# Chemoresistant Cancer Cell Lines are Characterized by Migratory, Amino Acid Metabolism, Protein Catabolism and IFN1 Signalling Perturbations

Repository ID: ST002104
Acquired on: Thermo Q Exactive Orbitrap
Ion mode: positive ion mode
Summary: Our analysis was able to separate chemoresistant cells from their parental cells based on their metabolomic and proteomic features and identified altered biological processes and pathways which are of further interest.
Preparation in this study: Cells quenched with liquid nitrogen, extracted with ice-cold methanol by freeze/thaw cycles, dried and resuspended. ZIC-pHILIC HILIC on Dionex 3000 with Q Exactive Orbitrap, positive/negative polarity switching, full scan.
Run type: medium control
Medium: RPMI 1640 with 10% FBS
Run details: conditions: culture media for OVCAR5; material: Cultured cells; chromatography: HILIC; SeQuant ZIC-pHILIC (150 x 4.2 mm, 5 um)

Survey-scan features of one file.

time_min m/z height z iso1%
11.35 575.129 1.5e6 - -
11.35 697.993 1.4e6 3 79
11.35 117.057 9.7e5 - -
11.35 212.055 7.6e5 - -
11.35 380.135 6.0e5 - -
11.35 212.175 5.3e5 - -
11.36 118.065 2.2e6 - -
11.36 144.081 1.8e6 - -
11.36 145.027 1.1e6 - -
11.36 172.133 6.6e5 - -
11.36 351.250 4.7e5 - -
11.38 170.060 7.3e5 - -
11.38 315.158 5.3e5 - -
11.39 308.045 3.1e6 - -
11.39 144.959 1.3e6 - -
11.39 231.134 7.9e5 - -
11.39 396.978 7.5e5 - -
11.39 426.187 7.0e5 - -
11.39 239.139 6.0e5 - -
11.39 398.976 5.5e5 - -
11.41 145.002 1.6e6 - -
11.41 144.938 7.6e5 - -
11.41 321.076 5.9e5 - -
11.42 222.097 2.5e6 - -
11.42 186.076 7.3e5 - -
11.42 246.095 5.1e5 - -
11.44 244.079 1.9e6 - -
11.44 950.708 5.6e5 - -
11.44 374.749 5.3e5 - -
11.45 204.087 2.8e6 - -
11.45 193.142 1.6e6 - -
11.45 310.043 1.5e6 - -
11.45 297.094 6.5e5 - -
11.45 134.081 6.1e5 - -
11.45 128.071 6.0e5 - -
11.45 224.113 6.0e5 - -
11.45 420.746 5.9e5 - -
11.47 195.135 1.8e6 - -
11.47 151.862 5.8e5 - -
11.47 212.013 5.2e5 - -
